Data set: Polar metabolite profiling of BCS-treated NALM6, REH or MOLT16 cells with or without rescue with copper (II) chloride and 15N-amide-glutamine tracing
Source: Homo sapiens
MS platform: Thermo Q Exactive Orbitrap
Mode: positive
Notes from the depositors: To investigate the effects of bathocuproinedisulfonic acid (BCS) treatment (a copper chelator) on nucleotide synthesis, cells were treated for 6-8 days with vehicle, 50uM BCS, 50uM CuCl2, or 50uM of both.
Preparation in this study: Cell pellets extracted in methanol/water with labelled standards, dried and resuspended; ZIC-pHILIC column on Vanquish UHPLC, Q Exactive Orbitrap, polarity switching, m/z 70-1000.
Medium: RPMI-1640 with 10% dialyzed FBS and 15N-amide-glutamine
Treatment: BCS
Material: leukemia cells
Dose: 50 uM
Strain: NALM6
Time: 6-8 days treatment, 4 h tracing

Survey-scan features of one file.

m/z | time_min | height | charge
156.077 | 9.75 | 2.9e6 | 1
165.088 | 9.77 | 4.0e6 | -
74.096 | 9.80 | 1.3e6 | 1
220.081 | 9.82 | 2.3e6 | 1
688.130 | 9.82 | 1.4e6 | 1
148.073 | 9.85 | 9.2e6 | -
263.086 | 9.87 | 8.5e6 | 1
84.044 | 9.87 | 2.7e6 | -
139.055 | 9.87 | 1.8e6 | -
134.045 | 9.87 | 1.0e6 | -
527.052 | 9.89 | 2.2e6 | 1
505.070 | 9.92 | 7.6e7 | 1
508.072 | 9.92 | 9.0e6 | 1
120.066 | 9.92 | 1.5e6 | -
306.074 | 9.92 | 1.3e6 | 1
173.021 | 9.94 | 3.0e7 | 1
98.984 | 9.94 | 8.6e6 | -
140.011 | 9.94 | 3.0e6 | -
322.088 | 9.94 | 1.2e6 | 1
320.072 | 9.94 | 8.8e5 | -
345.033 | 9.97 | 3.8e6 | 1
195.003 | 9.97 | 3.5e6 | -
419.081 | 9.97 | 1.7e6 | 1
293.097 | 9.99 | 7.3e6 | 1
321.091 | 9.99 | 3.2e6 | -
261.071 | 9.99 | 1.3e6 | -
649.092 | 9.99 | 1.1e6 | 1
477.080 | 10.02 | 7.8e6 | 1
250.091 | 10.06 | 5.6e6 | 1
205.082 | 10.11 | 8.8e5 | -
316.054 | 10.14 | 2.1e6 | 1
302.086 | 10.14 | 1.2e6 | 1
245.112 | 10.14 | 9.4e5 | 1
120.066 | 10.16 | 5.5e6 | 1
428.035 | 10.16 | 4.5e6 | 1
166.063 | 10.16 | 1.8e6 | -
166.071 | 10.21 | 2.7e8 | 1
298.057 | 10.21 | 2.0e6 | 1
320.107 | 10.21 | 1.9e6 | 1
167.068 | 10.21 | 1.1e6 | -
320.060 | 10.21 | 9.0e5 | -
120.066 | 10.23 | 5.7e6 | 1
102.055 | 10.26 | 2.8e6 | -
84.044 | 10.28 | 2.1e6 | -
459.070 | 10.28 | 2.1e6 | -
239.066 | 10.31 | 1.2e6 | -
277.138 | 10.33 | 9.1e5 | -
210.061 | 10.36 | 2.1e7 | 1
192.051 | 10.36 | 1.7e7 | 1
174.040 | 10.36 | 4.9e6 | 1
329.060 | 10.36 | 1.7e6 | -
231.097 | 10.36 | 1.7e6 | -
228.071 | 10.36 | 1.6e6 | -
230.065 | 10.36 | 1.2e6 | 1
146.045 | 10.36 | 9.8e5 | -
428.082 | 10.36 | 8.8e5 | 1
157.013 | 10.36 | 8.7e5 | -
233.026 | 10.38 | 9.4e6 | 1
191.067 | 10.38 | 5.8e6 | 1
350.070 | 10.38 | 2.1e6 | 1
234.108 | 10.38 | 1.9e6 | 1
275.086 | 10.38 | 1.2e6 | 1
156.029 | 10.38 | 9.8e5 | -
276.070 | 10.38 | 9.0e5 | -
351.047 | 10.40 | 5.7e6 | 1
349.053 | 10.40 | 3.2e6 | -
137.046 | 10.40 | 2.5e6 | -
164.056 | 10.40 | 1.3e6 | -
322.075 | 10.40 | 1.2e6 | -
139.040 | 10.43 | 3.8e6 | 1
208.045 | 10.43 | 1.9e6 | 1
213.048 | 10.43 | 1.2e6 | -
373.028 | 10.43 | 9.0e5 | -
291.081 | 10.45 | 1.5e6 | 1
204.050 | 10.48 | 7.7e6 | 1
236.102 | 10.48 | 2.5e6 | 1
168.029 | 10.48 | 1.1e6 | -
316.067 | 10.50 | 2.4e6 | 1
226.056 | 10.50 | 2.3e6 | 1
231.011 | 10.53 | 1.2e7 | 1
337.086 | 10.53 | 1.3e6 | -
315.071 | 10.53 | 1.0e6 | -
314.107 | 10.55 | 1.9e6 | 1
263.123 | 10.57 | 1.0e7 | 1
486.090 | 10.62 | 2.0e6 | 1
335.072 | 10.65 | 1.0e6 | 1
386.094 | 10.65 | 9.6e5 | 1
347.071 | 10.85 | 2.6e6 | -
369.052 | 10.85 | 1.2e6 | 1
489.084 | 10.92 | 8.9e5 | 1
391.097 | 11.00 | 1.8e6 | 1
340.086 | 11.02 | 3.1e6 | 1
261.071 | 11.02 | 1.2e6 | 1
348.054 | 11.05 | 1.6e6 | 1
210.061 | 11.07 | 1.5e7 | 1
304.065 | 11.07 | 9.8e5 | 1
136.062 | 11.07 | 8.7e5 | -
737.991 | 11.14 | 2.6e6 | 1
291.129 | 11.14 | 2.2e6 | 1
508.003 | 11.17 | 1.1e7 | 1
365.081 | 11.17 | 7.2e6 | 1
231.011 | 11.17 | 5.1e6 | 1
529.972 | 11.17 | 4.3e6 | 1
226.056 | 11.17 | 3.8e6 | 1
570.997 | 11.17 | 2.1e6 | 1
334.088 | 11.17 | 1.1e6 | 1
136.062 | 11.19 | 1.4e6 | 1
310.057 | 11.22 | 9.0e5 | 1
159.040 | 11.32 | 1.4e6 | 1
134.045 | 11.34 | 2.2e7 | 1
178.048 | 11.34 | 1.7e7 | 1
177.051 | 11.34 | 9.4e6 | 1
160.037 | 11.34 | 2.7e6 | 1
88.039 | 11.34 | 1.5e6 | -
200.030 | 11.36 | 7.0e6 | 1
362.118 | 11.39 | 4.4e6 | 1
199.033 | 11.39 | 3.6e6 | 1
247.055 | 11.41 | 1.6e6 | 1
375.113 | 11.44 | 2.1e6 | 1
472.074 | 11.46 | 2.2e6 | 1
277.102 | 11.46 | 1.7e6 | 1
230.027 | 11.66 | 1.3e6 | 1
377.081 | 11.74 | 1.1e6 | 1
225.072 | 11.79 | 3.1e6 | 1
344.107 | 11.79 | 1.4e6 | 1
364.097 | 11.81 | 6.2e6 | 1
190.035 | 11.81 | 3.4e6 | 1
208.045 | 11.81 | 2.0e6 | 1
247.055 | 11.86 | 2.4e6 | 1
307.076 | 11.89 | 2.7e6 | 1
366.065 | 11.91 | 5.2e6 | 1
180.087 | 11.94 | 6.4e6 | 1
123.040 | 11.94 | 1.1e6 | 1
253.103 | 11.94 | 9.1e5 | 1
162.076 | 11.96 | 4.8e6 | 1
322.075 | 11.96 | 2.5e6 | 1
171.149 | 12.01 | 2.2e6 | -
341.002 | 12.34 | 1.7e6 | 1
322.991 | 12.36 | 3.7e6 | 1
306.092 | 12.67 | 6.8e6 | 1
263.086 | 12.67 | 2.0e6 | 1
344.048 | 12.67 | 1.0e6 | -
328.074 | 12.69 | 6.0e6 | 1
171.149 | 12.69 | 2.2e6 | -
133.097 | 12.87 | 2.0e6 | 1
116.071 | 12.87 | 1.1e6 | 1
171.149 | 13.12 | 2.2e6 | -
363.054 | 13.22 | 1.8e6 | 1
523.998 | 13.22 | 1.5e6 | 1
408.112 | 13.22 | 1.1e6 | 1
385.036 | 13.27 | 1.2e6 | 1
171.149 | 13.32 | 2.2e6 | -
171.149 | 13.58 | 2.1e6 | -
162.076 | 13.58 | 1.2e6 | -
322.075 | 13.96 | 4.9e6 | 1
344.057 | 13.96 | 4.9e6 | 1
147.113 | 14.01 | 2.5e6 | 1
130.086 | 14.01 | 2.2e6 | 1
137.104 | 14.04 | 2.3e6 | -
155.127 | 14.06 | 4.5e6 | -
175.119 | 14.32 | 1.6e7 | -
146.165 | 14.57 | 1.1e6 | -
175.119 | 14.60 | 8.1e7 | 1
176.116 | 14.60 | 1.2e6 | -
158.093 | 14.60 | 9.7e5 | 1
197.101 | 14.65 | 1.3e6 | -
185.127 | 14.67 | 2.0e7 | -
149.023 | 14.67 | 1.2e6 | -
184.124 | 14.67 | 8.6e5 | -
171.149 | 14.70 | 2.4e6 | -
146.165 | 14.70 | 1.2e6 | -
88.076 | 16.63 | 8.7e5 | -
176.103 | 17.22 | 2.9e6 | 1
163.072 | 17.37 | 1.3e6 | 1
165.087 | 17.94 | 4.5e6 | 1
146.165 | 18.79 | 2.4e6 | -
158.165 | 18.89 | 2.8e6 | -
128.946 | 18.89 | 1.0e6 | -
274.935 | 18.96 | 1.1e6 | -
130.958 | 19.01 | 3.5e6 | -
780.796 | 19.01 | 1.8e6 | -
778.824 | 19.01 | 1.6e6 | 1
466.840 | 19.01 | 1.4e6 | -
866.755 | 19.01 | 8.9e5 | -
614.806 | 19.03 | 7.1e6 | -
314.901 | 19.03 | 5.7e6 | -
381.876 | 19.03 | 2.4e6 | -
685.824 | 19.03 | 2.2e6 | -
707.807 | 19.03 | 1.7e6 | -
550.839 | 19.03 | 1.3e6 | -
875.770 | 19.03 | 1.2e6 | -
687.796 | 19.03 | 1.1e6 | -
948.760 | 19.03 | 1.1e6 | -
487.842 | 19.03 | 1.1e6 | -
842.795 | 19.03 | 1.0e6 | -
937.774 | 19.03 | 9.9e5 | 1
802.779 | 19.03 | 9.7e5 | -
234.927 | 19.03 | 8.6e5 | -
413.858 | 19.03 | 8.6e5 | -
274.909 | 19.06 | 1.5e8 | 1
